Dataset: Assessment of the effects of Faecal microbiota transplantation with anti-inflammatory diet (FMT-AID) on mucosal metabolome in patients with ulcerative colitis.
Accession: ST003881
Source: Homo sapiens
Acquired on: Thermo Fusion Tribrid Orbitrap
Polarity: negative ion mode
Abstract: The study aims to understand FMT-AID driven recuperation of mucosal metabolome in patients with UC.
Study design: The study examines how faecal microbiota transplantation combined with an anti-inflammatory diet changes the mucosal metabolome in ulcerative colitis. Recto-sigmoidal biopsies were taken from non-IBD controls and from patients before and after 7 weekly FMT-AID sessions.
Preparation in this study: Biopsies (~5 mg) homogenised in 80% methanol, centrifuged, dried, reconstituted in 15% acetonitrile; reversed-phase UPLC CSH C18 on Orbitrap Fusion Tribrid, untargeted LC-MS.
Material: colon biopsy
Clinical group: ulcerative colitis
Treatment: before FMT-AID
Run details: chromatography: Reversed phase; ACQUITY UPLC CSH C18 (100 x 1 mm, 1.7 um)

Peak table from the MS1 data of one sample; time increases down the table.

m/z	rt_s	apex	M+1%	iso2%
385.0102	240	1.2e5	-	-
572.1485	240	1.2e5	-	-
267.0632	240	8.9e4	-	-
615.1221	240	5.1e4	-	-
313.0796	240	4.6e4	-	-
267.0863	240	4.4e4	-	-
381.0549	240	4.1e4	-	-
66.7688	240	3.1e4	-	-
630.1333	240	2.7e4	-	-
610.1264	240	2.3e4	-	-
417.9533	240	2.0e4	-	-
399.1166	242	1.7e5	-	-
318.0616	242	1.6e5	-	-
328.0906	242	1.5e5	-	-
267.0837	242	9.6e4	-	-
345.0806	242	8.9e4	-	-
380.0525	242	7.5e4	-	-
427.0078	242	5.4e4	-	-
400.0209	242	3.5e4	-	-
340.0436	242	3.2e4	-	-
380.0617	242	3.2e4	-	-
418.0603	242	3.0e4	-	-
649.0830	242	1.5e4	-	-
643.3437	242	1.2e4	-	-
199.0224	243	1.9e5	-	-
87.0450	243	1.3e5	-	-
275.9576	243	9.7e4	-	-
153.0168	243	8.4e4	-	-
235.0825	243	8.0e4	-	-
213.9576	243	8.0e4	-	-
230.9602	243	7.4e4	-	-
221.0044	243	7.4e4	-	-
249.9344	243	5.8e4	-	-
113.0243	243	5.3e4	-	-
240.0515	243	5.1e4	-	-
305.0183	243	2.2e4	-	-
547.1205	245	1.0e5	-	-
142.0508	245	3.9e4	-	-
520.2421	245	2.5e4	-	-
166.9984	245	1.9e4	-	-
627.0870	247	1.2e5	-	-
418.0305	247	6.5e4	-	-
419.9884	247	6.1e4	-	-
207.0775	247	4.9e4	-	-
313.0397	247	4.7e4	-	-
372.9743	247	4.3e4	-	-
190.0509	247	3.8e4	-	-
440.9618	247	3.5e4	-	-
440.0123	247	2.9e4	-	-
215.0925	247	2.7e4	-	-
404.0153	247	2.5e4	-	-
649.0688	247	2.2e4	-	-
163.0611	247	2.2e4	-	-
158.9086	247	1.7e4	-	-
110.0246	247	1.7e4	-	-
275.9063	247	1.5e4	-	-
418.9800	248	6.2e4	-	-
410.0322	248	6.2e4	-	-
411.1891	248	5.5e4	-	-
153.8684	248	4.7e4	-	-
146.9611	248	3.3e4	-	-
315.8336	248	3.2e4	-	-
363.0546	248	2.8e4	-	-
441.9705	248	2.3e4	-	-
236.8863	248	2.2e4	-	-
486.2325	248	1.9e4	-	-
178.8718	248	1.7e4	-	-
199.8811	248	1.6e4	-	-
408.9513	248	1.6e4	-	-
309.8796	248	1.5e4	-	-
238.9129	248	1.5e4	-	-
365.8840	248	1.5e4	-	-
102.9333	248	1.4e4	-	-
437.0096	248	1.4e4	-	-
85.9463	248	1.4e4	-	-
408.1530	248	1.4e4	-	-
301.8349	248	1.4e4	-	-
232.9148	248	1.3e4	-	-
188.8875	248	1.3e4	-	-
202.9157	248	1.3e4	-	-
364.0268	248	1.3e4	-	-
311.8337	248	1.2e4	-	-
716.2266	248	1.1e4	-	-
490.8180	248	1.1e4	-	-
258.9161	250	6.8e4	-	-
186.9294	250	5.9e4	-	-
628.0710	250	5.7e4	20	-
176.8748	250	5.7e4	-	-
116.9306	250	3.4e4	-	-
154.9281	250	2.0e4	-	-
177.9030	250	2.0e4	-	-
208.9346	250	1.9e4	-	-
329.8388	250	1.8e4	-	-
356.8310	250	1.5e4	-	-
205.0354	250	1.5e4	-	-
400.0035	250	1.4e4	-	-
142.9248	250	1.4e4	-	-
425.9975	250	1.3e4	-	-
421.8838	250	1.3e4	-	-
445.0080	250	1.3e4	-	-
183.9130	250	1.3e4	-	-
536.8235	250	1.3e4	-	-
462.9438	250	1.2e4	-	-
320.8864	250	1.2e4	-	-
232.9351	250	1.2e4	-	-
358.0186	250	1.2e4	-	-
424.8186	250	1.2e4	-	-
418.1107	250	1.1e4	-	-
105.9358	250	1.1e4	-	-
112.0404	250	1.1e4	-	-
257.8194	252	1.6e5	-	-
255.8223	252	1.4e5	-	-
497.1145	252	1.3e5	-	-
197.8079	252	1.2e5	-	-
195.8108	252	1.0e5	-	-
163.8972	252	8.8e4	-	-
278.8286	252	7.3e4	-	-
369.0222	252	6.3e4	-	-
265.8511	252	6.1e4	-	-
205.8396	252	6.0e4	-	-
199.8050	252	5.8e4	-	-
280.8257	252	5.3e4	-	-
217.8655	252	5.3e4	-	-
207.8367	252	5.1e4	-	-
260.0236	252	5.0e4	-	-
259.8164	252	4.1e4	-	-
465.1746	252	3.8e4	-	-
228.8461	252	3.0e4	-	-
218.8172	252	2.7e4	-	-
418.0976	252	2.7e4	-	-
220.8143	252	2.6e4	-	-
112.0039	252	2.2e4	-	-
157.8721	252	2.1e4	-	-
92.9279	252	1.9e4	-	-
394.8912	252	1.6e4	-	-
209.8337	252	1.4e4	-	-
414.0435	252	1.3e4	-	-
264.8725	252	1.3e4	-	-
240.8713	252	1.3e4	-	-
263.8525	252	1.3e4	-	-
375.8439	252	1.3e4	-	-
359.8528	252	1.3e4	-	-
315.0838	254	2.0e5	-	-
158.9784	254	1.6e5	11	12
251.0787	254	1.5e5	-	-
99.9257	254	1.2e5	-	-
242.9436	254	1.1e5	-	-
667.0926	254	9.2e4	20	-
332.0739	254	9.1e4	-	-
164.9569	254	8.9e4	-	-
215.8685	254	8.5e4	-	-
363.0353	254	8.3e4	-	-
475.1324	254	8.1e4	-	-
219.8454	254	7.1e4	-	-
371.9014	254	5.8e4	-	-
137.0355	254	5.0e4	-	-
221.8425	254	4.3e4	-	-
353.8963	254	4.2e4	-	-
244.0034	254	4.1e4	-	-
283.9029	254	4.0e4	-	-
267.8481	254	4.0e4	-	-
316.9481	254	4.0e4	-	-
286.0254	254	4.0e4	-	-
191.9462	254	4.0e4	-	-
307.8908	254	3.8e4	-	-
326.9036	254	3.6e4	-	-
117.9189	254	3.4e4	-	-
325.8625	254	3.2e4	-	-
351.1313	254	2.9e4	-	-
155.8655	254	2.4e4	-	-
254.9172	254	2.3e4	-	-
213.8798	254	2.2e4	-	-
375.8783	254	2.2e4	-	-
130.9835	254	2.1e4	-	-
230.8431	254	2.0e4	-	-
246.8866	254	1.8e4	-	-
131.9155	254	1.8e4	-	-
125.8730	254	1.7e4	-	-
238.9316	254	1.6e4	-	-
309.8566	254	1.6e4	-	-
122.8940	254	1.6e4	-	-
105.0190	254	1.5e4	-	-
136.8629	254	1.5e4	-	-
369.5905	254	1.4e4	-	-
524.9398	254	1.4e4	-	-
248.9002	254	1.4e4	-	-
294.9536	254	1.4e4	-	-
355.2354	254	1.4e4	-	-
204.9423	254	1.4e4	-	-
121.9439	254	1.4e4	-	-
347.0593	254	1.4e4	-	-
242.0352	254	1.4e4	-	-
182.8965	254	1.3e4	-	-
415.0281	254	1.3e4	-	-
143.9139	254	1.2e4	-	-
130.0078	254	1.2e4	-	-
535.0380	254	1.2e4	-	-
174.0019	254	1.2e4	-	-
157.8628	254	1.2e4	-	-
202.0720	254	1.1e4	-	-
